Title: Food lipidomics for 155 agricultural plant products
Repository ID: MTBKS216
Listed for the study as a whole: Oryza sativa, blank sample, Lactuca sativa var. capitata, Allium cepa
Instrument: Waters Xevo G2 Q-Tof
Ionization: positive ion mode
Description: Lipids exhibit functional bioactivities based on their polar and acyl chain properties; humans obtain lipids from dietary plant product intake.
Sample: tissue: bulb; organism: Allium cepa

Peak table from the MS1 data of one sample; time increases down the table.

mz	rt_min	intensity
149.023	1.15	3.8e2
502.941	1.15	3.1e2
552.997	1.16	8.5e2
194.998	1.16	7.7e2
519.016	1.16	5.2e2
192.982	1.16	3.9e2
431.022	1.16	3.8e2
330.943	1.16	3.5e2
332.934	1.16	3.2e2
300.967	1.16	9.8e2
208.960	1.16	8.7e2
397.048	1.16	8.6e2
251.011	1.16	7.3e2
389.992	1.16	4.7e2
170.921	1.16	4.6e2
316.320	1.16	4.1e2
205.067	1.16	3.7e2
104.979	1.16	3.3e2
226.974	1.16	3.1e2
138.951	1.16	3.0e2
550.991	1.16	7.5e2
268.001	1.16	5.6e2
171.148	1.16	4.4e2
498.893	1.17	4.4e2
421.951	1.17	3.6e2
517.019	1.17	4.9e2
264.984	1.17	3.3e2
190.958	1.18	8.1e2
210.976	1.18	7.7e2
268.004	1.18	5.3e2
280.968	1.18	4.9e2
317.292	1.19	7.1e2
376.913	1.19	6.9e2
370.967	1.19	6.2e2
217.009	1.19	5.6e2
460.984	1.19	4.7e2
182.985	1.19	3.3e2
201.043	1.19	7.4e2
197.000	1.19	5.7e2
118.093	1.19	4.3e2
316.326	1.19	4.2e2
219.040	1.19	3.3e2
145.015	1.20	9.8e2
201.039	1.20	8.3e2
175.075	1.20	3.8e2
241.208	1.20	3.4e2
188.959	1.20	6.6e2
115.056	1.20	4.5e2
434.951	1.20	4.3e2
104.985	1.20	4.0e2
410.972	1.20	3.0e2
376.917	1.21	9.5e2
194.996	1.21	9.4e2
203.057	1.21	8.9e2
300.967	1.21	5.2e2
357.010	1.21	4.9e2
379.035	1.21	3.3e2
519.021	1.21	3.2e2
374.913	1.21	7.8e2
199.168	1.21	4.5e2
374.967	1.21	3.8e2
422.970	1.21	3.7e2
417.020	1.22	4.7e2
462.997	1.22	2.8e2
129.031	1.22	1.0e3
420.953	1.22	8.4e2
551.002	1.22	7.9e2
280.963	1.22	5.2e2
161.011	1.22	4.2e2
268.998	1.22	4.0e2
390.997	1.22	3.7e2
434.942	1.22	3.5e2
487.080	1.22	3.4e2
397.043	1.23	8.0e2
452.928	1.23	4.7e2
159.086	1.23	3.4e2
176.988	1.23	7.1e2
144.981	1.23	5.0e2
115.074	1.23	3.2e2
330.933	1.23	3.2e2
170.129	1.24	6.0e2
267.175	1.24	4.7e2
191.059	1.24	4.0e2
417.013	1.24	3.1e2
372.996	1.25	3.4e2
582.958	1.26	3.1e2
301.137	1.27	4.2e2
390.990	1.27	4.1e2
167.036	1.29	6.3e2
191.072	1.29	5.1e2
233.013	1.29	3.8e2
115.078	1.29	3.8e2
153.073	1.29	3.8e2
149.934	1.30	5.3e2
130.049	1.30	4.8e2
175.080	1.30	3.1e2
492.958	1.32	1.0e3
372.989	1.32	9.2e2
460.979	1.33	3.7e2
582.978	1.33	7.8e2
118.090	1.33	5.7e2
147.935	1.33	5.5e2
519.039	1.33	5.2e2
584.959	1.33	5.0e2
463.001	1.34	6.8e2
420.958	1.34	5.9e2
242.952	1.34	4.3e2
300.983	1.34	3.4e2
203.053	1.34	6.5e2
580.954	1.34	4.5e2
179.003	1.35	3.8e2
257.055	1.35	2.9e2
551.001	1.35	2.8e2
176.983	1.35	6.3e2
187.132	1.35	6.0e2
210.976	1.35	5.7e2
115.059	1.35	5.2e2
208.959	1.35	5.0e2
182.986	1.35	4.1e2
265.151	1.35	3.5e2
199.174	1.35	2.8e2
202.050	1.35	2.8e2
343.304	1.35	6.0e2
144.983	1.35	5.8e2
170.131	1.35	5.3e2
540.925	1.35	5.1e2
171.086	1.35	4.0e2
494.957	1.36	7.3e2
332.942	1.36	2.8e2
340.285	1.36	3.5e2
316.315	1.37	5.0e2
582.971	1.37	3.5e2
450.994	1.37	2.9e2
298.968	1.38	9.3e2
210.973	1.38	7.9e2
372.994	1.38	7.5e2
537.932	1.38	4.9e2
452.932	1.38	3.2e2
176.988	1.39	7.3e2
332.956	1.39	2.8e2
153.069	1.39	4.1e2
179.003	1.39	3.6e2
339.001	1.39	3.0e2
203.053	1.40	4.8e2
171.149	1.40	3.7e2
584.963	1.40	2.9e2
118.085	1.40	7.5e2
147.928	1.40	6.8e2
331.309	1.40	6.3e2
188.961	1.40	5.0e2
372.985	1.40	4.4e2
462.984	1.41	7.7e2
241.206	1.41	5.4e2
197.006	1.41	4.8e2
104.982	1.41	3.9e2
300.966	1.41	3.2e2
491.941	1.41	2.8e2
233.011	1.41	4.3e2
248.986	1.41	4.3e2
114.045	1.41	4.2e2
192.977	1.41	3.8e2
372.992	1.41	3.6e2
304.290	1.41	3.0e2
325.229	1.42	7.3e2
411.011	1.42	6.7e2
163.020	1.42	4.4e2
388.990	1.42	3.0e2
539.911	1.42	2.8e2
170.125	1.42	8.7e2
429.022	1.42	4.6e2
268.007	1.42	3.6e2
136.959	1.43	4.8e2
493.942	1.43	3.5e2
537.919	1.43	8.9e2
340.284	1.43	4.8e2
197.000	1.43	4.7e2
168.923	1.44	4.7e2
301.220	1.44	2.8e2
491.936	1.45	5.0e2
298.979	1.46	5.3e2
175.078	1.46	5.2e2
412.995	1.47	3.6e2
185.045	1.47	2.8e2
190.959	1.47	6.9e2
496.966	1.47	3.0e2
460.985	1.47	2.8e2
268.995	1.48	6.0e2
300.290	1.48	5.3e2
115.058	1.48	4.4e2
397.048	1.48	3.4e2
226.975	1.48	3.2e2
146.982	1.49	4.9e2
115.081	1.49	3.5e2
317.288	1.50	8.5e2
268.002	1.50	4.5e2
201.039	1.50	3.7e2
280.267	1.51	7.8e2
257.047	1.51	4.8e2
195.001	1.51	4.1e2
494.930	1.51	3.4e2
